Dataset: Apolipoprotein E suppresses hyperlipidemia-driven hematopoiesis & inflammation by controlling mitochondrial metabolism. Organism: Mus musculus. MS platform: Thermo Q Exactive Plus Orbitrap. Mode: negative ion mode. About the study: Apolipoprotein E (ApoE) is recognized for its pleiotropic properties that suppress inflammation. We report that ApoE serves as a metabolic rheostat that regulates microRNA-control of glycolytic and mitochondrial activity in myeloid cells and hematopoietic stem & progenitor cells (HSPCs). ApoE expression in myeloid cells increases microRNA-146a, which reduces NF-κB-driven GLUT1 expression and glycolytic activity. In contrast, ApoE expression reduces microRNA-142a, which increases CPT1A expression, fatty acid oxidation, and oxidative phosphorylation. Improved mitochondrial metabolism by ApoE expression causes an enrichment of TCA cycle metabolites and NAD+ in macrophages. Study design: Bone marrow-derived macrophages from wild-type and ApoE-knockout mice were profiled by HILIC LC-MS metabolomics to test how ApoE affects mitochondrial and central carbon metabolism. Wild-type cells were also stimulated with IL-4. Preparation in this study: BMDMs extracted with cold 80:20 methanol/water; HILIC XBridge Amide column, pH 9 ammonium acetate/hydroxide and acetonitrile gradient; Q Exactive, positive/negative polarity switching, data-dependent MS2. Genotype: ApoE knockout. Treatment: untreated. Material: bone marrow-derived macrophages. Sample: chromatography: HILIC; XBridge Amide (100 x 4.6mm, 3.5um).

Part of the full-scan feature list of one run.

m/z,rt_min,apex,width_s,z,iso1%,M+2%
180.813,5.50,1.5e5,41,-,-,-
194.013,5.50,9.2e4,52,-,-,-
174.907,5.50,8.9e4,40,-,-,-
227.970,5.50,7.9e4,26,-,-,-
202.117,5.50,7.1e4,105,-,-,-
264.742,5.50,5.1e4,26,-,-,-
160.922,5.50,4.6e4,29,-,-,-
269.746,5.50,4.5e4,26,-,-,-
212.101,5.50,4.5e4,43,-,-,-
270.738,5.50,4.4e4,19,-,-,-
163.061,5.50,3.9e4,14,-,-,-
176.818,5.53,2.2e5,47,-,-,-
554.348,5.53,1.1e5,10,-,-,-
266.741,5.53,9.7e4,33,-,-,-
225.972,5.53,7.4e4,24,-,-,-
254.968,5.53,6.9e4,110,-,-,-
253.075,5.53,4.9e4,43,-,-,-
138.876,5.56,1.1e5,41,-,-,-
136.878,5.56,9.2e4,45,-,-,-
162.920,5.56,4.5e4,43,-,-,-
209.095,5.56,4.5e4,17,-,-,-
178.059,5.56,4.1e4,14,-,-,-
139.052,5.56,3.7e4,16,-,-,-
127.015,5.56,3.4e4,24,-,-,-
252.884,5.58,2.3e5,33,-,-,-
228.161,5.58,1.8e5,26,-,-,-
363.068,5.58,5.2e4,38,-,-,-
77.040,5.58,5.1e4,73,-,-,-
182.825,5.58,4.9e4,26,-,-,-
217.018,5.58,4.9e4,24,-,-,-
141.191,5.58,4.7e4,14,-,-,-
288.909,5.58,4.3e4,7,-,-,-
259.192,5.61,1.6e5,68,-,-,-
307.112,5.61,1.5e5,33,-,-,-
145.045,5.61,1.2e5,31,-,-,-
500.279,5.61,8.6e4,12,-,-,-
227.054,5.61,5.5e4,28,-,-,-
137.028,5.61,5.4e4,62,-,-,-
207.103,5.61,5.2e4,47,-,-,-
123.034,5.61,4.9e4,16,-,-,-
232.127,5.61,4.4e4,45,-,-,-
101.007,5.61,4.0e4,22,-,-,-
153.023,5.64,3.7e4,47,-,-,-
177.056,5.67,3.6e5,59,-,-,-
141.013,5.67,1.2e5,19,-,-,-
182.023,5.67,6.7e4,31,-,-,-
121.034,5.67,6.6e4,43,-,-,-
180.016,5.67,6.1e4,64,-,-,-
330.862,5.67,4.7e4,21,-,-,-
195.103,5.67,4.1e4,26,-,-,-
154.995,5.67,3.3e4,14,-,-,-
209.046,5.70,3.1e5,50,-,-,-
133.066,5.70,2.9e5,55,-,-,-
163.040,5.70,2.4e5,55,-,-,-
203.033,5.70,1.7e5,36,-,-,-
255.123,5.70,1.5e5,62,-,-,-
286.978,5.70,1.3e5,41,-,-,-
218.952,5.70,1.3e5,41,-,-,-
151.040,5.70,1.2e5,71,-,-,-
162.020,5.70,1.1e5,35,-,-,-
132.049,5.70,6.1e4,34,-,-,-
139.113,5.70,3.5e4,10,-,-,-
231.124,5.73,3.4e5,98,-,-,-
308.992,5.73,1.2e5,29,-,-,-
237.077,5.73,6.9e4,64,-,-,-
269.106,5.73,6.2e4,59,-,-,-
362.958,5.73,3.3e4,10,-,-,-
167.852,5.76,2.4e5,47,-,-,-
171.848,5.76,1.0e5,45,-,-,-
191.108,5.76,8.1e4,59,-,-,-
159.939,5.76,6.8e4,74,-,-,-
145.059,5.76,6.1e4,16,-,-,-
145.057,5.79,1.7e5,36,-,-,-
101.061,5.82,1.0e6,41,1,4,-
231.160,5.82,4.7e5,67,1,14,-
165.078,5.82,1.4e5,26,-,-,-
173.126,5.82,6.4e4,38,-,-,-
162.077,5.82,5.6e4,23,-,-,-
181.087,5.82,5.3e4,50,-,-,-
209.095,5.82,4.3e4,12,-,-,-
265.041,5.82,4.2e4,16,-,-,-
159.030,5.82,3.7e4,12,-,-,-
169.850,5.85,3.1e5,45,-,-,-
179.072,5.85,1.8e5,55,-,-,-
306.994,5.85,1.2e5,28,-,-,-
271.095,5.85,1.0e5,62,-,-,-
387.089,5.85,9.4e4,19,-,-,-
295.123,5.85,7.2e4,26,-,-,-
277.166,5.85,6.9e4,36,-,-,-
173.111,5.85,6.6e4,60,-,-,-
401.163,5.85,5.3e4,21,-,-,-
322.955,5.88,4.1e5,41,-,-,-
320.957,5.88,2.8e5,43,-,-,-
141.092,5.88,1.8e5,59,-,-,-
165.056,5.88,1.3e5,66,-,-,-
125.097,5.88,1.2e5,38,-,-,-
216.954,5.88,1.1e5,43,-,-,-
263.044,5.88,1.1e5,29,-,-,-
145.098,5.88,6.4e4,33,-,-,-
211.827,5.88,6.4e4,31,-,-,-
236.918,5.88,5.9e4,33,-,-,-
145.233,5.88,5.5e4,26,-,-,-
265.121,5.88,4.6e4,10,-,-,-
316.989,5.88,4.1e4,16,-,-,-
268.049,5.88,3.7e4,10,-,-,-
145.114,5.88,3.6e4,17,-,-,-
284.980,5.90,1.3e5,41,-,-,-
171.030,5.90,1.3e5,40,-,-,-
324.952,5.90,1.2e5,43,-,-,-
318.986,5.90,7.7e4,21,-,-,-
137.001,5.90,6.1e4,17,-,-,-
234.920,5.90,5.3e4,23,-,-,-
283.996,5.90,5.3e4,12,-,-,-
351.149,5.90,4.9e4,24,-,-,-
281.998,5.90,4.5e4,12,-,-,-
169.087,5.93,8.3e5,43,1,9,-
114.936,5.93,3.0e5,41,-,-,-
221.067,5.93,8.0e4,57,-,-,-
279.101,5.93,5.4e4,10,-,-,-
198.054,5.93,5.1e4,17,-,-,-
125.061,5.96,2.3e5,69,-,-,-
296.929,5.96,1.5e5,26,-,-,-
294.931,5.96,1.4e5,28,-,-,-
141.011,5.96,1.4e5,40,-,-,-
155.083,5.96,1.2e5,19,-,-,-
128.072,5.96,1.1e5,55,-,-,-
225.075,5.96,6.6e4,9,-,-,-
344.018,5.96,6.0e4,12,-,-,-
95.025,5.96,5.3e4,38,-,-,-
442.055,5.96,5.0e4,10,-,-,-
253.072,5.96,4.8e4,9,-,-,-
343.140,5.96,4.7e4,21,-,-,-
141.025,5.96,4.6e4,33,-,-,-
150.056,5.96,4.4e4,14,-,-,-
357.156,5.99,8.6e5,10,1,17,-
217.108,5.99,7.4e5,41,-,-,-
173.082,5.99,7.2e5,50,-,-,-
192.067,5.99,5.3e5,48,1,11,-
179.035,5.99,4.7e5,24,-,-,-
217.145,5.99,4.4e5,52,1,11,-
243.124,5.99,3.0e5,28,1,17,-
140.987,5.99,2.1e5,48,-,-,-
185.046,5.99,2.1e5,50,-,-,-
229.072,5.99,1.8e5,41,-,-,-
245.140,5.99,1.7e5,58,-,-,-
273.134,5.99,1.5e5,67,-,-,-
183.139,5.99,1.4e5,16,-,-,-
197.155,5.99,1.2e5,28,-,-,-
259.155,5.99,1.1e5,46,-,-,-
267.137,5.99,1.1e5,38,-,-,-
214.145,5.99,1.1e5,48,-,-,-
213.826,5.99,9.3e4,21,-,-,-
320.984,5.99,8.5e4,22,-,-,-
145.015,5.99,7.4e4,43,-,-,-
319.177,5.99,7.2e4,28,-,-,-
346.016,5.99,6.8e4,17,-,-,-
297.101,5.99,6.7e4,93,-,-,-
123.012,5.99,6.6e4,53,-,-,-
287.114,5.99,6.2e4,48,-,-,-
99.082,5.99,6.1e4,62,-,-,-
289.166,5.99,5.8e4,36,-,-,-
319.140,5.99,5.5e4,29,-,-,-
215.825,5.99,5.5e4,21,-,-,-
444.053,5.99,5.4e4,17,-,-,-
315.145,5.99,5.2e4,67,-,-,-
247.074,5.99,4.7e4,16,-,-,-
201.113,6.02,5.9e5,103,-,-,-
231.088,6.02,4.5e5,50,1,14,-
219.088,6.02,2.9e5,46,-,-,-
232.979,6.02,8.4e4,64,-,-,-
123.045,6.02,7.4e4,35,-,-,-
375.203,6.02,4.4e4,9,-,-,-
126.056,6.05,6.0e5,43,-,-,-
233.103,6.05,3.7e5,43,-,-,-
136.008,6.05,1.9e5,26,-,-,-
300.068,6.05,1.5e5,36,-,-,-
152.987,6.05,1.4e5,29,-,-,-
247.155,6.05,9.3e4,43,-,-,-
215.056,6.05,7.4e4,46,-,-,-
184.098,6.05,5.2e4,33,-,-,-
181.035,6.05,4.7e4,90,-,-,-
203.129,6.08,7.9e5,43,1,12,-
219.124,6.08,5.0e5,24,1,8,-
193.087,6.08,4.5e5,52,1,13,-
191.093,6.08,3.1e5,41,-,-,-
275.036,6.08,3.0e5,38,-,-,-
261.134,6.08,2.9e5,41,-,-,-
289.129,6.08,1.9e5,45,-,-,-
247.119,6.08,1.9e5,48,-,-,-
398.105,6.08,1.7e5,38,-,-,-
277.129,6.08,1.2e5,46,-,-,-
257.103,6.08,1.0e5,69,-,-,-
275.150,6.08,1.0e5,46,-,-,-
233.067,6.08,8.9e4,39,-,-,-
261.171,6.08,7.7e4,41,-,-,-
335.172,6.08,7.5e4,33,-,-,-
375.167,6.08,7.2e4,31,-,-,-
273.098,6.08,7.1e4,50,-,-,-
371.105,6.08,6.9e4,29,-,-,-
253.121,6.08,6.6e4,41,-,-,-
103.004,6.08,6.2e4,38,-,-,-
209.082,6.08,5.7e4,43,-,-,-
305.125,6.08,4.9e4,34,-,-,-
275.187,6.08,4.7e4,7,-,-,-
201.077,6.10,6.5e5,55,-,-,-
163.019,6.10,5.8e5,27,-,-,-
173.046,6.10,5.8e5,55,-,-,-
250.982,6.10,5.3e5,38,-,-,-
203.056,6.10,4.5e5,50,1,10,-
341.161,6.10,3.7e5,19,1,21,-
252.979,6.10,2.5e5,38,-,-,-
233.140,6.10,2.3e5,29,-,-,-
205.072,6.10,2.2e5,41,-,-,-
245.103,6.10,2.2e5,40,-,-,-
144.968,6.10,1.4e5,34,-,-,-
277.033,6.10,1.1e5,41,-,-,-
261.098,6.10,1.1e5,35,-,-,-
218.112,6.10,1.1e5,41,-,-,-
277.096,6.10,1.1e5,41,-,-,-
180.038,6.10,1.0e5,36,-,-,-
124.002,6.10,9.3e4,100,-,-,-
167.837,6.10,8.7e4,19,-,-,-
317.161,6.10,7.9e4,31,-,-,-
273.171,6.10,7.5e4,65,-,-,-
329.161,6.10,7.5e4,22,-,-,-
314.084,6.10,7.1e4,36,-,-,-
197.007,6.10,6.7e4,12,-,-,-
281.107,6.10,6.3e4,47,-,-,-
400.102,6.10,6.3e4,33,-,-,-
164.002,6.10,5.3e4,36,-,-,-
138.056,6.10,5.2e4,29,-,-,-
361.188,6.10,5.2e4,26,-,-,-
206.112,6.10,5.0e4,19,-,-,-
301.130,6.10,4.9e4,19,-,-,-
333.192,6.10,4.7e4,24,-,-,-
217.072,6.13,8.2e5,27,1,10,-
259.119,6.13,2.3e5,34,-,-,-
116.026,6.13,1.5e5,48,-,-,-
247.082,6.13,1.2e5,39,-,-,-
106.041,6.13,1.2e5,15,-,-,-
271.041,6.13,1.1e5,38,-,-,-
259.082,6.13,9.8e4,34,-,-,-
263.150,6.13,9.4e4,38,-,-,-
171.987,6.13,9.1e4,22,-,-,-
342.079,6.13,9.1e4,34,-,-,-
303.145,6.13,8.3e4,58,-,-,-
118.041,6.13,7.4e4,43,-,-,-
328.063,6.13,6.9e4,21,-,-,-
169.834,6.13,6.7e4,17,-,-,-
120.057,6.13,6.2e4,143,-,-,-
138.020,6.13,5.4e4,67,-,-,-
283.086,6.13,5.4e4,65,-,-,-
130.041,6.13,5.3e4,12,-,-,-
130.015,6.13,4.4e4,24,-,-,-
193.028,6.13,4.4e4,24,-,-,-
345.156,6.13,4.3e4,33,-,-,-
297.171,6.16,4.3e5,19,1,17,-
113.061,6.16,3.0e5,36,-,-,-
169.012,6.16,2.6e5,36,-,-,-
363.112,6.16,1.4e5,31,-,-,-
202.109,6.16,1.3e5,24,-,-,-
263.114,6.16,8.9e4,41,-,-,-
240.046,6.16,8.5e4,32,-,-,-
260.974,6.16,8.0e4,29,-,-,-
184.986,6.16,8.0e4,32,-,-,-
253.039,6.16,6.5e4,24,-,-,-
118.030,6.16,6.0e4,141,-,-,-
333.156,6.16,5.8e4,26,-,-,-
325.133,6.16,4.9e4,29,-,-,-
365.128,6.16,4.9e4,26,-,-,-
139.051,6.16,4.8e4,41,-,-,-
347.172,6.16,4.7e4,14,-,-,-
295.086,6.19,2.8e5,29,-,-,-
189.041,6.19,2.6e5,41,-,-,-
155.072,6.19,1.4e5,46,-,-,-
141.056,6.19,1.4e5,43,-,-,-
158.046,6.19,1.4e5,39,-,-,-
275.114,6.19,1.4e5,43,-,-,-
99.045,6.19,1.2e5,46,-,-,-
129.039,6.19,8.3e4,163,-,-,-
202.080,6.19,7.0e4,50,-,-,-
96.009,6.19,6.8e4,121,-,-,-
327.067,6.19,5.8e4,33,-,-,-
337.097,6.19,3.9e4,15,-,-,-
359.172,6.22,4.5e5,17,1,17,-
183.066,6.22,3.6e5,36,-,-,-
172.098,6.22,1.7e5,44,-,-,-
399.089,6.22,1.3e5,29,-,-,-
177.023,6.22,1.1e5,26,-,-,-
191.056,6.22,1.0e5,39,-,-,-
313.052,6.22,7.9e4,36,-,-,-
119.040,6.22,7.9e4,67,-,-,-
191.108,6.22,6.1e4,46,-,-,-
354.985,6.22,5.4e4,29,-,-,-
216.096,6.22,5.4e4,33,-,-,-
227.165,6.22,3.7e4,26,-,-,-
131.035,6.25,8.6e5,36,-,-,-
189.077,6.25,6.4e5,45,1,12,-
143.035,6.25,5.6e5,31,-,-,-
158.082,6.25,3.7e5,46,-,-,-
87.045,6.25,2.6e5,38,-,-,-
169.051,6.25,2.4e5,46,-,-,-
112.041,6.25,1.8e5,34,-,-,-
199.062,6.25,1.7e5,41,-,-,-
271.192,6.25,1.2e5,12,-,-,-
309.102,6.25,1.2e5,51,-,-,-
186.077,6.25,8.3e4,58,-,-,-
141.191,6.25,7.2e4,41,-,-,-
229.089,6.25,7.2e4,33,-,-,-
141.062,6.25,6.7e4,89,-,-,-
214.072,6.25,6.1e4,19,-,-,-
336.971,6.25,5.9e4,34,-,-,-
235.082,6.25,5.8e4,33,-,-,-
139.077,6.25,5.5e4,79,-,-,-
207.088,6.25,5.0e4,21,-,-,-
176.065,6.25,4.8e4,29,-,-,-
304.052,6.25,4.3e4,19,-,-,-
142.020,6.28,9.6e5,110,-,-,-
151.061,6.28,3.2e5,21,-,-,-
177.077,6.28,2.7e5,39,-,-,-
234.976,6.28,2.7e5,117,-,-,-
127.040,6.28,2.7e5,64,-,-,-
238.049,6.28,2.5e5,33,-,-,-
235.119,6.28,1.2e5,34,-,-,-
214.049,6.28,1.0e5,19,-,-,-
169.878,6.28,1.0e5,44,-,-,-
196.995,6.28,8.5e4,50,-,-,-
119.031,6.28,8.3e4,48,-,-,-
156.984,6.28,7.1e4,119,-,-,-
176.101,6.28,6.6e4,43,-,-,-
242.034,6.28,6.2e4,31,-,-,-
320.997,6.28,5.4e4,39,-,-,-
209.040,6.28,4.5e4,29,-,-,-
223.020,6.31,3.7e5,65,-,-,-
184.038,6.31,2.1e5,21,-,-,-
143.021,6.31,1.9e5,89,-,-,-
158.911,6.31,1.4e5,50,-,-,-
97.041,6.31,5.9e4,45,-,-,-
131.066,6.31,4.1e4,14,-,-,-
127.077,6.33,4.3e5,50,-,-,-
85.030,6.33,3.5e5,108,-,-,-
172.958,6.33,2.8e5,100,-,-,-
141.012,6.33,1.5e5,38,-,-,-
207.043,6.33,1.5e5,33,-,-,-
236.971,6.33,1.2e5,53,-,-,-
113.025,6.33,9.7e4,44,-,-,-
157.006,6.33,8.7e4,124,-,-,-
154.051,6.33,8.0e4,43,-,-,-
293.028,6.33,8.0e4,26,-,-,-
174.085,6.33,7.2e4,50,-,-,-
377.128,6.33,7.2e4,36,-,-,-
121.014,6.33,5.6e4,112,-,-,-
305.023,6.33,5.5e4,43,-,-,-
245.067,6.33,5.3e4,38,-,-,-
303.068,6.33,5.0e4,31,-,-,-
220.996,6.33,4.9e4,41,-,-,-
281.070,6.33,4.3e4,12,-,-,-
157.994,6.36,4.0e5,124,-,-,-
134.047,6.36,3.9e5,24,-,-,-
98.025,6.36,3.3e5,36,-,-,-
125.900,6.36,3.1e5,12,-,-,-
148.062,6.36,1.4e5,21,-,-,-
160.106,6.36,1.3e5,34,-,-,-
197.049,6.36,7.8e4,50,-,-,-
249.098,6.36,7.3e4,43,-,-,-
351.112,6.36,7.2e4,95,-,-,-
251.981,6.36,5.9e4,36,-,-,-
202.072,6.36,5.8e4,43,-,-,-
223.083,6.36,5.4e4,10,-,-,-
254.044,6.36,4.5e4,14,-,-,-
289.052,6.36,4.2e4,14,-,-,-
170.024,6.36,3.3e4,9,-,-,-
205.108,6.39,3.8e5,38,-,-,-
329.047,6.39,3.3e5,29,1,16,41
293.070,6.39,2.5e5,31,-,-,-
195.088,6.39,1.7e5,24,-,-,-
190.971,6.39,1.6e5,32,-,-,-
286.912,6.39,1.5e5,22,-,-,-
121.039,6.39,1.2e5,177,-,-,-
300.040,6.39,8.9e4,31,-,-,-
337.133,6.39,8.8e4,38,-,-,-
243.010,6.39,8.5e4,31,-,-,-
180.088,6.39,8.1e4,74,-,-,-
170.046,6.39,6.5e4,38,-,-,-
267.054,6.39,5.0e4,21,-,-,-
182.997,6.39,4.6e4,14,-,-,-
120.032,6.39,4.2e4,34,-,-,-
321.005,6.39,4.1e4,7,-,-,-
277.007,6.42,8.5e5,46,1,7,66
241.031,6.42,7.6e5,96,-,-,-
158.989,6.42,7.0e5,122,-,-,-
156.998,6.42,2.2e5,29,-,-,-
225.044,6.42,1.9e5,33,1,24,-
171.043,6.42,1.6e5,17,-,-,-
127.001,6.42,1.3e5,53,-,-,-
114.020,6.42,1.3e5,43,-,-,-
167.878,6.42,1.2e5,39,-,-,-
319.008,6.42,1.1e5,41,-,-,-
192.968,6.42,1.1e5,29,-,-,-
122.986,6.42,9.6e4,31,-,-,-
